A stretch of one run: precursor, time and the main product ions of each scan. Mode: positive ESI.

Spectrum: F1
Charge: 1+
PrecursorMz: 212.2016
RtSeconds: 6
mz: [153.1236, 194.2093, 154.1874, 176.2040, 141.1193, 170.1236, 167.1116]
relInt: [100, 48, 35, 16, 7, 5, 5]

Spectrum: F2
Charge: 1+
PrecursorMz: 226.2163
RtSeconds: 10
mz: [166.2130, 150.1229, 183.1613, 171.1901, 168.1608, 110.1192, 182.1642, 209.1435]
relInt: [100, 100, 82, 73, 62, 54, 48, 30]

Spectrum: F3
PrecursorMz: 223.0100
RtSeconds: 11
mz: [205.1469, 165.0915, 121.1060, 149.1467, 109.1475, 152.0714, 81.0830, 181.0942, 126.0743, 180.0639, 150.0201, 136.1293, 161.0589, 208.9908, 207.1590, 179.0685, 135.0900]
relInt: [100, 55, 22, 22, 19, 18, 17, 14, 10, 9, 9, 9, 8, 7, 5, 5, 4]

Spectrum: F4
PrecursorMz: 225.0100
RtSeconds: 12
mz: [207.2480, 161.1987, 181.2082, 182.0282, 123.1424, 138.9967, 168.2003, 152.9400, 165.8300, 163.1628, 121.0314, 109.0900, 111.0551]
relInt: [100, 21, 18, 17, 13, 10, 10, 9, 8, 8, 6, 5, 5]

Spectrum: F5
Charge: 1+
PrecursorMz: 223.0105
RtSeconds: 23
mz: [205.2080, 165.0839, 164.1425, 182.0036, 113.0964, 207.2064, 165.9440, 163.0223, 153.1617, 140.1191, 196.9141, 181.0717]
relInt: [100, 22, 16, 10, 8, 5, 4, 4, 4, 3, 3, 2]

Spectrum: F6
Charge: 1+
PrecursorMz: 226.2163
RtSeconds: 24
mz: [167.2125, 208.2391, 209.1424, 156.0495, 140.0975, 140.9444, 150.1518, 185.1978, 180.1458, 147.1880, 73.0821, 154.1626, 182.9646]
relInt: [100, 99, 75, 36, 25, 15, 15, 14, 12, 12, 11, 6, 5]

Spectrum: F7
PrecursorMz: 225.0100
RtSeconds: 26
mz: [165.1933, 167.1223, 105.1332, 179.1389, 189.0686, 107.1428, 126.1530, 145.0101, 115.0265, 116.0760, 209.1312, 137.8747]
relInt: [100, 94, 82, 68, 66, 24, 24, 22, 18, 16, 15, 11]

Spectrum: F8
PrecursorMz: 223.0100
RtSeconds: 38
mz: [205.2269, 165.0620, 206.2271, 194.2490, 195.0318, 207.1247, 111.1407, 117.1533, 151.0798, 209.1397, 176.9010, 187.0858, 196.8565, 123.1376, 113.0226, 171.1236, 124.0657, 164.2010]
relInt: [100, 49, 37, 19, 18, 17, 15, 14, 13, 13, 12, 10, 10, 8, 8, 6, 6, 4]

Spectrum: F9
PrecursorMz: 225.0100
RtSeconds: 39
mz: [207.2304, 166.9469, 198.1910, 209.0653, 145.1216, 189.1638, 142.1866, 165.0084, 207.8833, 108.9411, 182.0106, 155.1727, 166.1815, 184.2046]
relInt: [100, 23, 11, 9, 9, 9, 9, 8, 8, 7, 7, 7, 4, 4]

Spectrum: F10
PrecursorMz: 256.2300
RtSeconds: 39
mz: [256.2267, 143.1428, 238.2162, 98.9748, 214.9534, 97.9907, 141.1267, 168.1385, 213.9701, 228.2308, 172.1694, 135.8204, 181.0638]
relInt: [100, 31, 28, 5, 5, 2, 2, 2, 2, 2, 1, 1, 1]

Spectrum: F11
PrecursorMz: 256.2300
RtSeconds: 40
mz: [238.1678, 143.0353, 210.2086, 228.2038, 141.1020, 156.1262, 239.0933, 71.0944, 229.2018, 184.1537]
relInt: [100, 47, 7, 7, 5, 5, 5, 4, 3, 2]

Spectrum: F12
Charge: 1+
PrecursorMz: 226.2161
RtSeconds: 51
mz: [208.2368, 167.1977, 168.1345, 126.0891, 166.1469, 100.1317, 209.1723, 142.0903, 197.9576, 98.1130, 125.0019, 173.2228]
relInt: [100, 73, 22, 19, 16, 9, 8, 8, 8, 7, 6, 4]

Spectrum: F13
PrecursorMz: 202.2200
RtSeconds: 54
mz: [184.1572, 142.0920, 185.1451, 170.1855, 193.0700, 160.1771, 161.0515]
relInt: [100, 54, 11, 9, 3, 2, 2]

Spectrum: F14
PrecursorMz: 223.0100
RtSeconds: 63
mz: [205.0762, 165.0611, 204.2203, 206.1266, 177.0529, 122.8712, 209.1579, 137.9831, 182.0293, 91.0756, 81.0039, 146.9149, 193.7807, 149.0888, 153.1787]
relInt: [100, 35, 26, 20, 14, 12, 12, 11, 9, 8, 8, 6, 5, 4, 3]

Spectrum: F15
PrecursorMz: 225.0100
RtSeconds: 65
mz: [207.1620, 166.9983, 165.0974, 197.1394, 166.0470, 160.9613, 124.9919, 206.2499, 147.1441, 155.1623, 140.1162, 151.1298, 148.9722, 143.9800, 179.1460, 141.0698]
relInt: [100, 32, 19, 14, 13, 8, 7, 7, 7, 7, 7, 6, 6, 6, 5, 4]

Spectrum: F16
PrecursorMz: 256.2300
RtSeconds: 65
mz: [256.2268, 143.1428, 238.2163, 98.9748, 214.9530, 141.1274, 213.9708, 228.2326, 169.1240, 97.9908, 210.2237, 184.1675, 107.9830, 242.1358, 231.9926]
relInt: [100, 31, 28, 7, 5, 3, 2, 2, 1, 1, 1, 1, 1, 1, 1]

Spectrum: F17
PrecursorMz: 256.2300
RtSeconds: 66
mz: [238.2719, 143.0987, 228.2566, 239.2102, 196.9530, 141.0724, 233.0375, 156.1023, 215.0015, 196.1175]
relInt: [100, 33, 5, 5, 4, 3, 3, 3, 2, 2]

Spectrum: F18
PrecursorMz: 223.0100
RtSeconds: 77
mz: [205.1305, 164.0060, 165.0566, 206.9845, 137.0726, 206.2334, 197.1445, 178.9911, 123.0661, 135.1603, 131.1273, 121.9913]
relInt: [100, 17, 15, 15, 11, 8, 7, 6, 6, 5, 5, 3]

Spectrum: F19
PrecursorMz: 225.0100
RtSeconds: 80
mz: [207.1573, 183.1290, 189.2278, 166.1741, 165.1792, 181.2198, 208.0123, 126.1643, 167.1044, 197.2419, 179.2271, 120.9755]
relInt: [100, 24, 22, 19, 10, 10, 9, 8, 8, 4, 4, 4]

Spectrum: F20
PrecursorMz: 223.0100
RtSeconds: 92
mz: [205.2054, 181.1450, 165.0412, 177.1751, 206.1373, 163.2090, 207.1188, 94.1052, 120.8616, 154.1848]
relInt: [100, 61, 58, 40, 19, 13, 11, 10, 7, 6]

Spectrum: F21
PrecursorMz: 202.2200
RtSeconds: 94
mz: [184.1785, 142.1761, 185.0844, 161.0112, 113.8586]
relInt: [100, 49, 19, 10, 2]

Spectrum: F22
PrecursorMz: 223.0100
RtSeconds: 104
mz: [205.1800, 165.0639, 163.8280, 137.1246, 140.0720, 207.1006, 64.9792, 136.1578, 161.0300, 58.0676, 167.1368, 153.1566]
relInt: [100, 36, 23, 20, 16, 12, 9, 8, 8, 8, 7, 5]

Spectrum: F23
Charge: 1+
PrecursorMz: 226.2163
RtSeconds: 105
mz: [166.1828, 123.1405, 126.1442, 184.1832, 162.1982, 213.2707, 142.1065]
relInt: [100, 27, 24, 23, 20, 18, 13]

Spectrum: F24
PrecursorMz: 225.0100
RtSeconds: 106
mz: [207.1760, 179.1914, 167.1215, 169.0112, 165.1938, 189.2175, 183.1225, 123.1224, 125.1645, 193.1938]
relInt: [100, 52, 43, 19, 18, 14, 14, 13, 12, 7]

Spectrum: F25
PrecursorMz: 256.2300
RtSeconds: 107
mz: [256.2266, 143.1428, 238.2162, 98.9747, 214.9543, 141.1273, 97.9906, 168.1391, 213.9685, 138.9922, 132.9561, 247.8173, 100.0742]
relInt: [100, 32, 27, 6, 4, 3, 2, 1, 1, 1, 1, 1, 1]

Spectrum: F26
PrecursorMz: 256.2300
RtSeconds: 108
mz: [238.2048, 239.1292, 240.1605, 197.1006, 170.0806, 214.0218, 190.1621]
relInt: [100, 11, 5, 4, 2, 2, 2]

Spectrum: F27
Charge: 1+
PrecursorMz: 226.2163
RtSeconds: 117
mz: [167.1884, 208.1905, 166.1611, 175.9285, 168.0344, 184.1821, 88.1200, 198.1464, 124.1342]
relInt: [100, 50, 37, 36, 25, 24, 21, 18, 17]

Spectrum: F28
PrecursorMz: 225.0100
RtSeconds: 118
mz: [207.1710, 141.1624, 197.1239, 167.0711, 165.1514, 208.2538, 151.0666, 123.1152, 111.1442, 183.1513, 147.1060, 168.9521, 154.2038, 193.1415, 83.0984, 188.8717, 167.9415]
relInt: [100, 17, 15, 14, 8, 7, 7, 7, 6, 5, 5, 4, 4, 4, 3, 3, 3]

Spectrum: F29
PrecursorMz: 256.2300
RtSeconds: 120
mz: [256.2268, 143.1429, 238.2164, 98.9749, 214.9538, 141.1267, 168.1388, 213.9713, 97.9911, 137.0950, 93.9175, 224.9382, 111.8558]
relInt: [100, 31, 28, 7, 7, 2, 2, 2, 2, 1, 1, 1, 1]

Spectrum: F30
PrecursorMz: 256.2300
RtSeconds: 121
mz: [238.2075, 143.0809, 239.1988, 228.2633, 213.2162, 214.1544, 214.9855]
relInt: [100, 27, 9, 4, 4, 3, 2]

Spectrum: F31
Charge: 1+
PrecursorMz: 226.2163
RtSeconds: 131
mz: [208.1910, 86.0982, 167.1922, 100.1079, 180.2297, 141.1656, 154.1475, 139.1608, 183.9651, 155.1994, 168.1592, 152.9819, 156.1416, 209.2295, 183.2348, 124.1207, 192.1626]
relInt: [100, 61, 57, 46, 40, 33, 15, 14, 13, 12, 10, 8, 8, 7, 6, 6, 5]

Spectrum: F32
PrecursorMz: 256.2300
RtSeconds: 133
mz: [256.2267, 143.1428, 238.2164, 98.9748, 214.9539, 141.1271, 213.9676, 169.1222, 168.1373, 169.9254, 115.1302, 165.7947, 99.1071, 158.8559]
relInt: [100, 31, 29, 5, 3, 2, 1, 1, 1, 1, 1, 1, 1, 1]

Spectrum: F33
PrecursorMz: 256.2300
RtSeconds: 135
mz: [238.2303, 143.1522, 198.2174, 215.0120, 197.0337, 239.1888, 141.1657, 156.1797, 196.0896, 214.1817, 211.2565, 142.1872, 221.0954, 67.0819]
relInt: [100, 37, 6, 5, 4, 4, 4, 3, 3, 3, 2, 2, 2, 2]

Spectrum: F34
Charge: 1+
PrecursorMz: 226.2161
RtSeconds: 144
mz: [141.0784, 184.0977, 167.1345, 180.1550, 154.2029, 190.1921, 127.1619, 156.1838, 113.0644, 217.2517]
relInt: [100, 96, 90, 74, 71, 64, 37, 30, 27, 14]

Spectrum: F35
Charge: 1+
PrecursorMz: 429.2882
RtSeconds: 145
mz: [98.9838, 371.1628, 208.9530, 341.0175, 359.0278, 149.0447, 366.0435, 388.7384, 310.0677]
relInt: [100, 49, 39, 32, 24, 7, 6, 5, 5]

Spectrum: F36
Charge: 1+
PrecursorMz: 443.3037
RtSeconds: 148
mz: [117.1478, 385.2934, 358.1962, 425.3474, 384.4050, 383.1933, 426.4429, 387.1539, 407.3933, 370.4321, 401.3798, 408.4745, 415.4111, 359.2260, 361.2802, 343.2459, 356.3950, 301.1038, 329.3314, 352.2542, 402.2116, 323.2080]
relInt: [100, 67, 63, 39, 16, 16, 15, 15, 13, 12, 10, 9, 9, 9, 8, 8, 8, 7, 7, 7, 6, 6]

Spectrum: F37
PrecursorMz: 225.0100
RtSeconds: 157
mz: [167.0671, 181.2315, 151.1232, 114.8956, 138.0935, 179.0958, 112.1034, 193.1204, 113.1122, 161.2062, 164.9635, 111.0758]
relInt: [100, 33, 28, 22, 14, 13, 12, 11, 9, 9, 8, 5]

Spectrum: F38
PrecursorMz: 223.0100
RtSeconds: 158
mz: [205.2414, 165.2095, 179.1079, 145.0280, 187.2003, 135.0994, 136.0556, 123.0016, 176.9866, 166.1902, 163.2084, 138.1586]
relInt: [100, 40, 17, 13, 12, 10, 8, 5, 5, 4, 4, 3]

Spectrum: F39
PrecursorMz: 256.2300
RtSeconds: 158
mz: [256.2267, 238.2164, 143.1429, 98.9750, 141.1267, 169.1217, 246.9738, 183.2269, 168.1387, 118.8838, 172.0421]
relInt: [100, 35, 33, 3, 3, 2, 2, 2, 2, 1, 1]

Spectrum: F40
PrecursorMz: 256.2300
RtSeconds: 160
mz: [238.2295, 143.1312, 88.0898, 239.0418, 198.0903, 228.2814, 156.2028, 169.1515, 142.0920, 224.0464, 197.1016, 214.0524, 196.1453, 221.2357, 137.1092]
relInt: [100, 42, 33, 15, 9, 9, 9, 6, 6, 4, 4, 4, 3, 2, 2]

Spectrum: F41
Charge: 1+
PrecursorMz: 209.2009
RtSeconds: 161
mz: [191.2470, 149.1134, 128.9485, 152.9075, 163.1976, 127.0136, 95.1301, 138.0998, 168.0801, 181.9882]
relInt: [100, 21, 20, 20, 14, 8, 7, 5, 4, 3]

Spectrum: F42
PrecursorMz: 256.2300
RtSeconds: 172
mz: [256.2269, 143.1430, 238.2163, 98.9749, 214.9536, 141.1274, 228.2334, 123.1174, 210.0324, 153.0855]
relInt: [100, 30, 25, 5, 3, 3, 1, 1, 1, 1]

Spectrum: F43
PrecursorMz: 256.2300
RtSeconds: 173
mz: [238.1938, 143.1811, 88.0792, 239.0806, 169.1412, 200.1588, 216.0735, 196.8920]
relInt: [100, 30, 17, 4, 3, 3, 2, 2]

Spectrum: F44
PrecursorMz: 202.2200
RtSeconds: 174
mz: [184.2115, 170.1392, 171.1903, 162.0035, 87.0920]
relInt: [100, 11, 8, 6, 5]

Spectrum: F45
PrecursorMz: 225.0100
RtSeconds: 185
mz: [207.1482, 166.9987, 121.1185, 147.1772, 166.1801, 99.0210, 184.7861, 179.2138, 81.0626, 140.1016, 154.1126, 161.1610, 180.0462, 152.9119, 109.0691, 123.1608]
relInt: [100, 21, 19, 14, 8, 8, 7, 7, 7, 7, 6, 6, 6, 5, 5, 4]

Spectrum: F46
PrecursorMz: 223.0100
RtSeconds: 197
mz: [205.1652, 164.9455, 179.1043, 206.1076, 187.1659, 123.0612, 209.0299, 149.1184, 180.0159, 124.1251, 197.1423]
relInt: [100, 95, 43, 36, 25, 25, 24, 16, 12, 11, 9]

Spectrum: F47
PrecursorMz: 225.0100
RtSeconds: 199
mz: [207.1989, 137.1436, 167.0821, 179.2057, 189.9908, 153.1921, 208.1410, 85.0827, 181.0874, 123.1464, 192.2289, 143.1384, 197.1824, 147.1028, 216.2753, 109.1168]
relInt: [100, 20, 18, 16, 14, 12, 9, 9, 8, 8, 7, 6, 5, 4, 3, 3]

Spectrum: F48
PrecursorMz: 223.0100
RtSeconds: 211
mz: [205.2314, 165.1131, 206.2024, 125.0232, 209.0684, 95.1180, 195.1943, 180.9816, 57.0824, 161.0711, 163.1797, 187.1943, 97.0924, 109.0020, 139.0915, 179.2048, 83.0533, 182.1739, 138.1147, 159.0703, 149.1129, 121.0512]
relInt: [100, 42, 16, 14, 11, 10, 8, 8, 8, 8, 8, 8, 7, 6, 6, 5, 5, 5, 5, 4, 4, 4]

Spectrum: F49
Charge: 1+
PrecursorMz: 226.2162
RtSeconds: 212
mz: [208.2443, 209.1566, 192.2466, 156.1634, 155.1534, 123.0320, 203.0675, 197.9464, 81.0611, 138.0992]
relInt: [100, 28, 20, 12, 10, 8, 7, 7, 5, 5]

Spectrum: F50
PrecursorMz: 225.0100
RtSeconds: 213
mz: [207.1940, 189.2180, 167.0818, 165.1469, 140.0555, 196.2003, 166.0651, 168.8042, 149.1027, 128.9244, 114.1002, 100.1267, 183.1455, 208.0815, 193.0987, 199.0764]
relInt: [100, 47, 28, 13, 7, 7, 6, 5, 4, 4, 4, 3, 3, 3, 3, 3]

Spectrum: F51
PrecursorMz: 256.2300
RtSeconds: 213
mz: [256.2269, 238.2164, 143.1429, 98.9748, 214.9533, 141.1275, 97.9906, 168.1401, 213.9698, 172.1687, 169.1217, 221.0388, 210.2211, 127.9097, 114.8776, 236.1029]
relInt: [100, 30, 28, 5, 4, 3, 2, 2, 2, 1, 1, 1, 1, 1, 1, 1]

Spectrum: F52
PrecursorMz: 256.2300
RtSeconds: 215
mz: [238.1819, 143.1861, 239.2795, 141.1357, 197.0783, 215.0636, 214.2281, 198.2393, 220.1838, 213.1620, 216.0659, 186.1687]
relInt: [100, 41, 16, 11, 9, 3, 2, 2, 2, 2, 2, 2]

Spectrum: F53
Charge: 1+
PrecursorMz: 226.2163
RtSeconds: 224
mz: [167.1946, 208.1728, 184.1485, 126.1665, 194.2442, 124.1615, 123.0329, 129.0034, 141.9831, 164.9606, 122.0741, 190.1740]
relInt: [100, 83, 39, 35, 28, 19, 18, 13, 11, 10, 8, 8]

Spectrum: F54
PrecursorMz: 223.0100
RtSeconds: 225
mz: [165.1234, 177.1187, 115.0870, 139.0724, 181.2155, 180.0672, 149.1117, 137.1304, 150.9904]
relInt: [100, 50, 47, 45, 40, 23, 17, 16, 15]

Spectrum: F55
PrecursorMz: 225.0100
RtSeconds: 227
mz: [207.1901, 208.1218, 165.1626, 147.1772, 155.0879, 113.0472, 169.1922, 109.1423, 198.9377, 110.8846, 180.9534, 134.1646, 129.1272]
relInt: [100, 31, 15, 13, 12, 12, 12, 11, 10, 8, 7, 6, 6]

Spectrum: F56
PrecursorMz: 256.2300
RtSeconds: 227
mz: [256.2268, 143.1429, 238.2165, 98.9750, 214.9537, 141.1280, 213.9703, 168.1397, 97.9912, 132.9667, 120.1610, 234.8408, 112.9387, 205.0120, 213.2039, 145.9458, 115.0099]
relInt: [100, 31, 25, 5, 3, 3, 1, 1, 1, 1, 1, 1, 1, 1, 1, 1, 1]

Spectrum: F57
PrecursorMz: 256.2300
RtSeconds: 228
mz: [238.1624, 143.1576, 228.1129, 239.1398, 197.2392, 198.1932, 172.1310, 156.1110, 214.9880, 214.0949]
relInt: [100, 31, 11, 10, 5, 5, 3, 3, 3, 2]

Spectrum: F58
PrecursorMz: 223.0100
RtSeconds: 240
mz: [205.2385, 187.1453, 206.1996, 137.1823, 139.1227, 140.1772, 124.0912, 207.2002, 135.0170, 179.1534, 196.9169]
relInt: [100, 24, 18, 18, 15, 14, 14, 13, 13, 12, 9]

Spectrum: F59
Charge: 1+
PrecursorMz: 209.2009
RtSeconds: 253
mz: [191.1610, 148.9789, 167.0863, 182.0560, 181.1189, 151.1820, 121.1647, 109.1505, 123.1134, 177.0721, 166.1576, 165.1360, 123.9846]
relInt: [100, 70, 45, 27, 24, 17, 13, 10, 10, 8, 8, 6, 5]

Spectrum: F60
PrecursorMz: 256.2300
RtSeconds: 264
mz: [256.2268, 143.1429, 238.2163, 98.9748, 214.9533, 141.1273, 228.2324, 169.1216, 168.1384, 90.0249, 111.9078]
relInt: [100, 35, 27, 6, 4, 3, 2, 1, 1, 1, 1]

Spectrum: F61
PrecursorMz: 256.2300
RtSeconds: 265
mz: [238.1856, 143.1068, 239.1113, 196.1178, 175.1603, 169.1901]
relInt: [100, 35, 9, 4, 4, 2]

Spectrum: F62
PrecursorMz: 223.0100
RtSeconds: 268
mz: [205.2543, 165.1542, 103.1022, 159.1672, 153.1240, 204.1851, 127.0208, 149.1215, 207.0921, 187.2128, 179.0109, 139.1493, 194.9561, 140.0900, 112.0367]
relInt: [100, 32, 19, 17, 13, 12, 12, 8, 7, 6, 5, 5, 5, 4, 4]

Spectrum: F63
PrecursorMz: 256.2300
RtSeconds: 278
mz: [256.2268, 143.1429, 238.2163, 98.9749, 214.9530, 141.1273, 168.1384, 97.9904, 213.9686, 228.2312, 196.9864, 142.8231]
relInt: [100, 32, 28, 4, 3, 3, 2, 1, 1, 1, 1, 1]

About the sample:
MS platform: LTQ Velos ETD
Method: LC-MS/MS lipidomics, positive mode
Run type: blank
Dataset: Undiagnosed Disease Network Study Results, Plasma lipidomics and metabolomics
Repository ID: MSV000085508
